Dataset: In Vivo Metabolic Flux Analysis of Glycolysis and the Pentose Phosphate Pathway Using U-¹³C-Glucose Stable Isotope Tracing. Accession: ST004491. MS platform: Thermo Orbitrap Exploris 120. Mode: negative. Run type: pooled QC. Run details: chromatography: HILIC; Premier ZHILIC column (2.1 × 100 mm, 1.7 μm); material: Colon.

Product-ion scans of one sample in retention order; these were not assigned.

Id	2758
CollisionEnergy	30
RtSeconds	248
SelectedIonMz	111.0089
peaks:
68.026 -> 1000

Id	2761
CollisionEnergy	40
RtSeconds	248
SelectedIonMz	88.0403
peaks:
88.040 -> 1000
88.062 -> 6

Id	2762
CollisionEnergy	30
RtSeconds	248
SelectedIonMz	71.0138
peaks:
60.501 -> 235
71.014 -> 1000

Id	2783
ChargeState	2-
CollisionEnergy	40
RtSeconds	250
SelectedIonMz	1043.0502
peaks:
59.014 -> 315
141.017 -> 1000
201.071 -> 12
202.079 -> 30
203.087 -> 28
223.020 -> 148
305.023 -> 173
387.026 -> 258
469.029 -> 177
551.032 -> 121
633.036 -> 47

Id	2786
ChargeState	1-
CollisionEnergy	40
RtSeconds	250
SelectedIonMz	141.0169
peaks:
59.014 -> 970
60.017 -> 115
61.018 -> 1000

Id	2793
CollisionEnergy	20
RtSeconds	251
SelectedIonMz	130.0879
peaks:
88.040 -> 418
130.087 -> 1000

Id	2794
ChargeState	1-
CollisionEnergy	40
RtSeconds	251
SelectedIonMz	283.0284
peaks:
59.014 -> 1000
99.851 -> 15
118.052 -> 19
118.970 -> 21
119.055 -> 25
157.036 -> 54
159.016 -> 21
201.026 -> 877
201.073 -> 178
202.079 -> 507
203.087 -> 477

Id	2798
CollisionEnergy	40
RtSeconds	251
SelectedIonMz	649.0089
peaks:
59.014 -> 685
141.017 -> 1000
201.071 -> 116
202.079 -> 308
203.087 -> 264
223.020 -> 176
305.023 -> 233
387.026 -> 37

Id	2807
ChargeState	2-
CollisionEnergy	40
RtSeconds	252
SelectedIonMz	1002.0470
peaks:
59.014 -> 355
80.467 -> 18
89.967 -> 18
141.017 -> 1000
142.020 -> 25
156.963 -> 16
201.071 -> 218
202.079 -> 626
203.087 -> 557
223.020 -> 120
246.981 -> 40
305.022 -> 198
348.436 -> 17
387.026 -> 143
469.027 -> 86
551.033 -> 54
600.549 -> 19
633.039 -> 43

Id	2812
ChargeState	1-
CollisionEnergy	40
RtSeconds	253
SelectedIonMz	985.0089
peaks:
59.014 -> 264
63.889 -> 13
70.969 -> 12
141.017 -> 649
164.979 -> 32
182.989 -> 39
201.072 -> 132
202.079 -> 327
203.087 -> 349
246.947 -> 14
246.957 -> 14
246.981 -> 1000
270.943 -> 29
328.934 -> 25
328.984 -> 547
352.945 -> 20
410.988 -> 393
411.057 -> 19
434.946 -> 12
492.991 -> 270
537.783 -> 10
574.995 -> 260
656.997 -> 94
739.001 -> 12

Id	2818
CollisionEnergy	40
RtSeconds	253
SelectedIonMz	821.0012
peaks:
59.014 -> 364
141.017 -> 626
164.979 -> 32
182.989 -> 37
201.071 -> 125
202.079 -> 331
203.087 -> 316
246.948 -> 21
246.955 -> 15
246.981 -> 1000
270.944 -> 17
328.934 -> 15
328.984 -> 415
352.945 -> 14
410.933 -> 13
410.987 -> 662
492.990 -> 171
574.996 -> 49

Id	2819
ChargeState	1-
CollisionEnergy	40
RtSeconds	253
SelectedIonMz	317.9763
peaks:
59.014 -> 1000
102.950 -> 24
141.017 -> 29
176.961 -> 40
191.984 -> 89
201.030 -> 20
201.072 -> 306
202.054 -> 33
202.079 -> 752
203.087 -> 712
235.974 -> 394

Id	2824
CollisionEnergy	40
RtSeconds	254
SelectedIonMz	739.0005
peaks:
59.014 -> 476
82.914 -> 13
141.017 -> 562
164.979 -> 25
182.989 -> 25
201.071 -> 126
202.079 -> 368
202.103 -> 14
203.050 -> 11
203.087 -> 295
234.977 -> 12
246.947 -> 21
246.956 -> 16
246.981 -> 1000
270.943 -> 15
328.984 -> 488
392.822 -> 13
410.935 -> 10
410.988 -> 583
411.058 -> 22
492.990 -> 64

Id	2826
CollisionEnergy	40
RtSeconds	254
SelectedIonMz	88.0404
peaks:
60.070 -> 7
88.040 -> 1000

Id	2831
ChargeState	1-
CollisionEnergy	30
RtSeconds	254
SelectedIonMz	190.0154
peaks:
59.014 -> 53
63.962 -> 1000
64.962 -> 180
64.970 -> 177
108.013 -> 869
109.017 -> 623
131.973 -> 119
145.967 -> 49
146.969 -> 61

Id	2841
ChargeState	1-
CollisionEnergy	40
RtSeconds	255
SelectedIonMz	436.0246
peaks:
59.014 -> 729
63.963 -> 331
64.970 -> 83
108.013 -> 1000
141.017 -> 841
145.966 -> 93
190.016 -> 635
201.072 -> 82
202.079 -> 226
203.087 -> 179
223.021 -> 37
272.020 -> 45

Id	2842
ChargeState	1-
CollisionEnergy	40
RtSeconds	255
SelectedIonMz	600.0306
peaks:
59.014 -> 695
63.962 -> 137
64.970 -> 41
108.013 -> 569
141.017 -> 1000
145.966 -> 60
190.016 -> 426
201.071 -> 66
202.079 -> 168
203.087 -> 159
222.993 -> 11
223.020 -> 163
223.046 -> 12
272.019 -> 95
305.024 -> 92
354.021 -> 72

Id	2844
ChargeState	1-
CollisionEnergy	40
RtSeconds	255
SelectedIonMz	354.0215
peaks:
59.014 -> 472
63.962 -> 427
64.970 -> 90
108.012 -> 1000
141.017 -> 312
145.965 -> 88
190.015 -> 411
190.037 -> 20
201.071 -> 104
202.079 -> 236
202.103 -> 11
203.087 -> 212

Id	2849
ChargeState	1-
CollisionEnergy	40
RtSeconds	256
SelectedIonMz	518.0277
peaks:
59.014 -> 771
63.962 -> 250
64.970 -> 72
108.012 -> 816
141.017 -> 1000
145.966 -> 87
190.016 -> 537
201.071 -> 101
202.079 -> 244
203.087 -> 252
223.020 -> 93
272.019 -> 66
305.026 -> 26
354.022 -> 17

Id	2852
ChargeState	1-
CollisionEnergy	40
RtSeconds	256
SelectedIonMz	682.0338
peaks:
59.014 -> 644
63.962 -> 98
64.970 -> 25
108.012 -> 473
141.017 -> 1000
145.965 -> 44
190.016 -> 349
201.072 -> 82
202.079 -> 231
203.087 -> 191
223.020 -> 172
272.019 -> 85
305.023 -> 169
354.022 -> 98
387.025 -> 35
436.027 -> 18

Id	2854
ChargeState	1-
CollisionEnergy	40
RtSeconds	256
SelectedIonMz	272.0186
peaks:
59.014 -> 319
63.962 -> 481
64.970 -> 94
108.012 -> 1000
141.017 -> 135
145.965 -> 87
190.016 -> 260
201.029 -> 12
201.071 -> 142
202.079 -> 422
203.087 -> 358

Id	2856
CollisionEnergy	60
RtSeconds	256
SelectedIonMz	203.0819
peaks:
59.014 -> 1000
60.018 -> 17
61.018 -> 27
61.988 -> 139
118.051 -> 14
159.033 -> 31
201.072 -> 165

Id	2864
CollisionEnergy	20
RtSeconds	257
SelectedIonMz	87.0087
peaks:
73.788 -> 573
87.008 -> 1000

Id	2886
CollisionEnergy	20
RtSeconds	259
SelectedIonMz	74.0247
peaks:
54.405 -> 16
74.025 -> 1000

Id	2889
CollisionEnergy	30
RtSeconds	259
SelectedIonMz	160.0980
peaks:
60.048 -> 61
66.010 -> 179
115.950 -> 122
116.930 -> 67
117.918 -> 59
117.929 -> 336
118.016 -> 85
133.027 -> 1000
160.098 -> 56

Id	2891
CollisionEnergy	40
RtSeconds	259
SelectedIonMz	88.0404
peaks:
58.026 -> 8
88.040 -> 1000

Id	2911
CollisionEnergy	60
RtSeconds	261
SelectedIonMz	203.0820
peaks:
58.030 -> 22
59.014 -> 1000
60.017 -> 22
61.018 -> 23
61.988 -> 375
74.025 -> 28
118.051 -> 35
159.033 -> 27
201.071 -> 141

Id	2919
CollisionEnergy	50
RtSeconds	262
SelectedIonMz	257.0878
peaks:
74.025 -> 64
114.096 -> 35
116.047 -> 49
118.051 -> 40
131.079 -> 35
150.818 -> 35
201.071 -> 333
202.079 -> 1000
203.087 -> 904
238.950 -> 76

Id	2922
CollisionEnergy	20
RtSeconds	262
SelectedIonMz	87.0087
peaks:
78.750 -> 53
87.009 -> 1000

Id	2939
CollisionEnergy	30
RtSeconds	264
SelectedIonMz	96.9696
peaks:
59.014 -> 232
62.905 -> 178
78.959 -> 1000
96.970 -> 451

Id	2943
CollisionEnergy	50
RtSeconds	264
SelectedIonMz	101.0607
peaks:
55.019 -> 428
101.061 -> 1000

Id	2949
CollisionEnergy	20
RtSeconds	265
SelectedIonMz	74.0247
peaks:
60.315 -> 18
74.025 -> 1000

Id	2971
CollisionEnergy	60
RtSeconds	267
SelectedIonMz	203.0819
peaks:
59.014 -> 1000
60.017 -> 27
61.018 -> 34
61.989 -> 49
74.025 -> 11
159.034 -> 24
161.013 -> 25
201.071 -> 99

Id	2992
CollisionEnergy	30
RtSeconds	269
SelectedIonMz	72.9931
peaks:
54.864 -> 73
59.294 -> 62
69.663 -> 66
72.993 -> 1000

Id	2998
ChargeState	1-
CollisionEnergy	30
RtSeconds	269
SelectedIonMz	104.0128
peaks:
52.954 -> 926
70.984 -> 1000
75.118 -> 947

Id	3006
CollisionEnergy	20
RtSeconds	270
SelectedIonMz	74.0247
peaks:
74.025 -> 1000

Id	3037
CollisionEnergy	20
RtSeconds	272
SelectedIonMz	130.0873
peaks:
130.029 -> 26
130.041 -> 47
130.052 -> 39
130.088 -> 1000

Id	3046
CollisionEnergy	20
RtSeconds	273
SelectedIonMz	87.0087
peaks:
59.014 -> 71
87.009 -> 1000

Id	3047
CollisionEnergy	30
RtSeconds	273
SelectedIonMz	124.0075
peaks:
79.957 -> 273
124.007 -> 1000

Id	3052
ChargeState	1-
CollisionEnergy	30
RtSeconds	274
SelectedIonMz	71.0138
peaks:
71.014 -> 1000

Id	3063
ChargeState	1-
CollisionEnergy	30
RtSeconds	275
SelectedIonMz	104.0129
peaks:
59.014 -> 494
63.928 -> 290
68.886 -> 344
75.009 -> 1000
89.080 -> 329

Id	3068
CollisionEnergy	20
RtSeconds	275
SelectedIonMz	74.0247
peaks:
74.025 -> 1000

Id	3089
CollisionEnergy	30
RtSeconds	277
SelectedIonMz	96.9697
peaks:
78.959 -> 1000
96.970 -> 708

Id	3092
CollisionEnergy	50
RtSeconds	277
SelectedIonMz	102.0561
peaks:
56.274 -> 183
102.056 -> 1000

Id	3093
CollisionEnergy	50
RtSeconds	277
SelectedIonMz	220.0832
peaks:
59.014 -> 63
64.976 -> 41
90.029 -> 46
106.845 -> 56
152.148 -> 49
184.162 -> 53
201.071 -> 407
202.079 -> 1000
203.087 -> 793

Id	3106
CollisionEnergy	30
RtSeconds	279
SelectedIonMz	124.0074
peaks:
79.957 -> 295
106.981 -> 12
124.008 -> 1000

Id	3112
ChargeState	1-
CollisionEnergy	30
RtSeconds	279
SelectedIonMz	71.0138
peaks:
71.014 -> 1000

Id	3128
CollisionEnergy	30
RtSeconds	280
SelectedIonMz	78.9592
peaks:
55.107 -> 28
78.959 -> 1000

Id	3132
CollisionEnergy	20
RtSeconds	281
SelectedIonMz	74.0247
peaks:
74.025 -> 1000

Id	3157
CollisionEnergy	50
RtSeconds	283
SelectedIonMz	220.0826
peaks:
51.915 -> 37
59.014 -> 206
86.939 -> 80
100.041 -> 40
100.955 -> 87
144.944 -> 124
201.071 -> 482
202.079 -> 1000
203.087 -> 928

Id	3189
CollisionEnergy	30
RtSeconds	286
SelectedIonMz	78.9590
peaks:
74.570 -> 24
78.959 -> 1000
